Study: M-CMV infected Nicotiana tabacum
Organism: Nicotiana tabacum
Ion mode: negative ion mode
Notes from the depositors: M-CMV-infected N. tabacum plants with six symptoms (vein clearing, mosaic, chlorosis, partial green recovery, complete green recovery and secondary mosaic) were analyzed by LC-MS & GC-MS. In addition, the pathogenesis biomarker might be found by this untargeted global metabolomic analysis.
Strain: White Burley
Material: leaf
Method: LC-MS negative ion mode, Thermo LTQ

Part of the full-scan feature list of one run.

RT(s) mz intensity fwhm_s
117 243.1 1.4e3 5
117 247.1 1.2e3 2
117 551.2 8.8e2 3
117 325.2 8.0e2 8
117 326.1 5.7e2 2
118 424.2 7.8e2 2
119 257.1 9.9e2 3
119 419.1 8.3e2 2
119 386.2 7.9e2 3
119 265.1 3.3e3 3
119 327.1 2.9e3 2
119 331.1 1.8e3 2
119 266.1 1.6e3 3
119 503.2 6.3e2 2
120 329.0 1.9e3 2
120 515.3 1.1e3 4
120 324.8 5.6e2 5
120 504.3 1.5e3 2
120 377.2 8.6e2 4
120 300.1 5.8e2 3
121 352.9 4.3e3 3
121 309.1 2.6e3 3
121 278.2 2.6e3 3
121 398.1 2.3e3 3
121 241.1 2.1e3 3
121 201.1 1.8e3 3
121 154.1 1.4e3 4
121 431.2 5.7e2 3
121 111.1 1.9e3 7
121 401.2 1.5e3 4
121 481.2 1.1e3 3
121 436.1 7.7e2 6
121 400.3 6.6e2 3
121 275.1 5.9e2 4
122 433.1 2.5e3 2
122 403.2 1.7e3 2
122 359.2 8.2e2 3
122 387.2 7.7e2 3
122 345.3 2.9e3 3
122 584.1 5.6e2 3
123 345.0 1.0e3 7
123 282.2 5.7e2 10
123 372.2 9.8e2 4
123 287.1 6.5e2 5
124 488.9 3.7e3 2
124 382.2 2.2e3 2
124 407.2 2.1e3 2
124 504.2 2.0e3 2
124 319.4 1.0e3 4
124 286.1 7.6e2 3
124 769.4 7.6e2 2
124 343.5 7.4e2 3
124 455.0 7.2e2 2
124 456.2 5.7e2 4
124 449.3 1.7e3 2
124 300.0 1.4e3 3
124 156.1 1.0e3 4
124 404.3 8.4e2 2
125 499.3 1.6e3 2
125 388.7 5.7e2 9
125 411.1 1.2e3 2
125 624.3 8.4e2 2
125 282.5 7.2e2 4
126 339.1 8.0e2 2
126 526.3 7.5e2 3
126 447.2 7.0e2 6
126 132.2 2.3e3 13
126 316.1 7.4e2 3
127 182.1 3.4e3 3
127 289.1 2.1e3 3
127 637.0 1.1e3 2
127 337.1 7.7e2 4
127 359.2 6.9e2 5
127 335.1 6.7e2 6
127 317.0 6.1e2 4
127 315.0 9.8e2 4
127 544.2 8.6e2 3
127 299.1 7.3e2 3
128 298.6 8.4e2 5
128 260.1 6.2e2 3
128 263.1 7.9e2 4
128 595.3 7.0e2 2
129 509.1 1.5e3 4
129 189.1 9.4e2 3
129 347.1 6.2e2 8
129 188.1 3.9e3 2
129 231.1 2.2e3 5
129 313.2 1.5e3 2
129 697.0 9.7e2 2
129 349.3 8.5e2 1
130 627.0 2.0e3 4
130 529.3 1.7e3 2
130 625.3 1.7e3 4
130 248.1 1.4e3 3
130 264.2 1.3e3 5
130 293.2 1.2e3 3
130 266.0 1.2e3 2
130 388.3 1.1e3 2
130 381.1 9.3e2 2
130 267.1 9.1e2 5
130 879.5 8.8e2 3
130 331.2 8.8e2 2
130 522.2 8.7e2 2
130 240.1 7.7e2 3
130 873.8 7.7e2 2
130 383.1 6.5e2 4
130 384.1 6.5e2 9
130 320.4 6.0e2 3
130 531.2 5.9e2 3
130 647.6 4.6e3 3
130 253.1 3.4e3 3
130 292.1 3.4e3 3
130 454.5 3.3e3 2
130 414.5 3.0e3 2
130 201.3 2.5e3 3
130 244.2 2.5e3 2
130 623.5 2.3e3 3
130 624.4 2.3e3 2
130 499.3 2.2e3 2
130 308.1 2.2e3 3
130 322.0 1.7e3 3
130 246.1 1.7e3 3
130 627.8 1.6e3 2
130 860.6 1.2e3 2
130 446.2 1.0e3 1
130 363.3 7.1e2 2
130 477.2 7.0e2 3
130 291.1 6.5e2 4
130 517.4 6.0e2 3
130 321.3 2.3e3 2
130 271.1 2.1e3 2
130 858.0 1.7e3 1
130 895.4 1.7e3 2
130 223.1 1.5e3 3
130 521.2 1.2e3 3
130 278.2 1.2e3 3
130 307.2 1.1e3 3
130 437.5 1.1e3 1
130 395.2 8.4e2 3
130 894.3 8.1e2 2
130 549.3 8.0e2 2
130 545.1 8.0e2 3
130 478.3 6.7e2 2
130 479.3 6.5e2 2
130 737.5 5.9e2 3
130 708.1 5.6e2 4
131 438.2 3.6e3 2
131 432.3 1.5e3 3
131 412.2 1.4e3 2
131 410.0 8.0e2 3
131 565.3 6.9e2 6
131 544.0 6.9e2 2
131 396.3 6.4e2 3
131 453.2 5.8e2 4
131 403.2 1.0e3 6
131 335.2 9.4e2 3
131 288.3 8.3e2 5
131 450.4 6.2e2 2
131 340.2 5.6e2 4
132 289.0 3.1e3 2
132 222.8 3.0e3 21
132 245.1 2.9e3 2
132 386.3 2.0e3 2
132 314.3 9.4e2 2
132 451.1 8.8e2 6
132 304.2 6.5e2 2
132 612.0 2.0e3 2
132 286.3 6.3e2 5
132 486.3 6.1e2 7
133 423.1 2.0e3 2
133 357.2 1.1e3 3
133 769.0 1.1e3 2
134 247.1 2.0e3 2
134 798.2 7.1e2 3
134 438.1 1.4e3 2
134 272.5 5.9e2 6
135 389.1 6.9e2 9
135 250.9 1.8e3 3
135 192.2 1.2e3 17
135 384.9 1.2e3 1
135 268.1 8.2e2 3
136 307.2 4.8e3 2
136 417.3 1.7e3 3
136 274.9 6.9e2 3
136 341.2 6.0e2 4
136 250.3 1.8e3 2
136 461.2 1.7e3 2
136 319.3 1.7e3 2
136 270.1 1.1e3 3
136 416.4 8.5e2 3
136 423.1 8.4e2 2
137 407.2 1.4e3 3
137 350.2 9.4e2 3
137 513.3 6.0e2 7
137 337.1 1.5e3 3
137 367.3 1.2e3 4
137 431.2 1.2e3 2
137 390.2 9.3e2 3
137 415.2 9.1e2 4
137 406.0 7.0e2 5
137 224.1 6.7e2 8
138 336.2 1.8e3 3
138 321.2 1.4e3 2
138 385.1 1.2e3 2
138 330.1 7.8e2 3
138 328.4 5.9e2 13
138 496.3 8.6e2 3
138 424.2 5.8e2 3
139 236.2 1.3e3 3
139 160.3 9.9e2 8
139 393.2 1.0e3 2
139 922.2 7.9e2 6
139 372.8 6.8e2 4
139 491.3 5.7e2 5
140 307.1 4.7e3 2
140 539.2 2.8e3 3
140 629.3 1.5e3 3
140 375.2 1.1e3 2
140 535.2 6.8e2 3
140 524.2 2.6e3 5
140 462.3 2.4e3 2
140 684.2 1.3e3 3
140 784.2 8.0e2 3
140 363.2 6.4e2 3
140 355.1 5.6e2 5
141 265.1 2.6e3 2
141 349.2 2.0e3 2
141 417.3 1.5e3 3
141 479.3 9.5e2 3
141 514.9 8.0e2 4
141 521.2 6.0e2 3
141 613.7 3.4e3 3
141 418.3 1.2e3 3
142 614.0 2.0e3 4
142 450.3 1.1e3 2
142 548.2 7.9e2 2
142 589.2 7.8e2 5
142 564.1 5.9e2 2
142 500.3 5.7e2 4
142 250.3 1.6e3 7
142 525.3 1.3e3 8
142 321.2 1.2e3 2
143 356.3 3.4e3 2
143 419.3 2.2e3 2
143 405.1 1.5e3 4
143 431.2 1.4e3 2
143 682.3 1.1e3 5
143 392.1 9.9e2 2
143 471.2 8.9e2 3
143 414.1 8.2e2 4
143 406.2 8.0e2 4
143 330.1 6.8e2 4
143 434.3 6.5e2 7
143 567.4 6.2e2 6
144 367.3 2.4e3 4
144 390.0 1.3e3 2
144 597.3 8.4e2 2
144 404.2 6.7e2 3
144 481.8 6.5e2 1
144 315.1 6.4e2 6
144 323.0 1.3e3 4
144 386.2 1.2e3 2
144 345.1 1.0e3 3
144 873.3 5.6e2 6
145 359.1 1.6e3 3
145 362.2 1.1e3 2
145 523.2 7.7e2 4
145 363.2 7.5e2 3
145 365.0 7.5e2 3
145 333.2 6.9e2 5
145 683.4 5.9e2 2
145 337.1 4.7e3 2
145 524.2 3.6e3 2
145 653.1 1.7e3 3
146 440.9 5.9e2 5
146 486.4 8.7e2 7
146 428.2 5.9e2 4
147 819.1 3.8e3 1
147 236.2 1.1e3 9
147 258.9 1.0e3 11
147 409.1 9.4e2 2
147 486.1 9.1e2 4
147 399.2 8.5e2 5
147 194.9 4.9e3 2
147 238.9 2.3e3 2
147 320.8 1.6e3 3
147 277.1 1.3e3 3
147 509.2 1.1e3 2
148 344.0 1.6e3 2
148 537.1 1.2e3 3
148 298.1 8.5e2 3
148 258.2 6.7e2 2
148 514.4 6.6e2 5
148 235.1 1.8e3 3
148 327.1 1.2e3 3
148 361.2 1.1e3 4
148 471.2 1.0e3 2
148 533.2 9.6e2 2
148 257.1 8.7e2 4
148 253.5 7.7e2 4
149 397.2 1.0e3 3
149 634.8 6.0e2 6
149 446.1 6.6e2 5
150 417.4 2.3e3 3
150 315.1 7.3e2 5
150 414.2 6.3e2 2
150 373.1 1.2e3 6
150 416.3 1.1e3 3
150 244.2 8.0e2 5
151 356.2 1.7e3 3
151 206.2 1.2e3 5
151 317.2 1.0e3 6
152 191.0 1.8e3 3
152 465.2 1.5e3 2
152 509.5 6.5e2 4
152 132.2 2.4e3 26
153 567.2 1.5e3 2
153 677.3 1.2e3 3
153 419.2 1.1e3 3
154 433.2 1.3e3 2
154 278.4 6.3e2 19
154 90.3 3.5e3 15
154 361.2 2.6e3 2
154 714.3 1.5e3 2
154 365.2 1.5e3 3
154 160.2 9.6e2 3
155 250.9 2.1e3 14
155 686.4 1.0e3 3
155 416.1 1.0e3 2
155 387.1 7.8e2 9
155 499.3 2.0e3 3
155 489.2 8.8e2 2
155 291.2 6.9e2 4
155 82.4 6.2e2 7
155 389.1 6.1e2 8
155 713.1 6.1e2 4
156 222.2 1.5e3 4
156 403.2 2.2e3 2
156 515.0 1.6e3 2
156 272.4 6.6e2 16
156 282.5 6.0e2 7
157 404.5 1.4e3 3
157 772.1 8.8e2 4
157 272.9 6.4e2 3
157 250.3 1.7e3 4
157 214.2 1.1e3 11
157 553.3 7.7e2 2
157 490.5 5.8e2 6
158 429.2 2.8e3 2
158 567.2 1.6e3 2
158 251.3 8.5e2 4
158 491.1 6.2e2 1
158 473.0 2.3e3 2
158 371.2 1.6e3 3
158 265.2 1.0e3 2
158 299.2 9.4e2 2
158 372.3 7.5e2 8
158 378.1 7.2e2 6
158 869.4 7.1e2 7
158 363.1 7.1e2 3
158 551.2 6.2e2 3
159 252.1 3.3e3 3
159 111.1 1.7e3 15
159 523.3 8.6e2 4
159 333.1 7.8e2 3
159 314.9 7.7e2 17
159 258.2 6.8e2 5
159 550.4 6.6e2 4
159 269.2 2.7e3 3
159 311.0 2.4e3 2
159 235.1 1.7e3 3
159 463.3 1.3e3 2
160 254.5 2.1e3 20
160 335.2 1.3e3 3
160 539.2 8.5e2 4
160 435.3 7.6e2 3
160 317.0 5.8e2 5
161 365.0 2.6e3 2
161 90.2 2.6e3 17
161 639.0 1.5e3 2
161 359.1 1.1e3 4
161 355.1 1.0e3 5
161 481.1 9.5e2 4
161 317.6 7.3e2 8
161 341.1 2.2e3 2
161 661.3 8.8e2 2
161 867.3 6.7e2 8
161 354.2 6.4e2 5
162 465.2 2.7e3 2
162 517.0 2.6e3 3
162 191.0 1.9e3 4
162 431.1 1.5e3 2
162 432.3 7.2e2 5
162 407.3 6.6e2 3
162 691.3 2.5e3 2
162 86.3 1.3e3 19
163 619.0 3.7e3 2
163 345.1 9.5e2 4
163 415.2 1.2e3 3
163 447.1 9.1e2 2
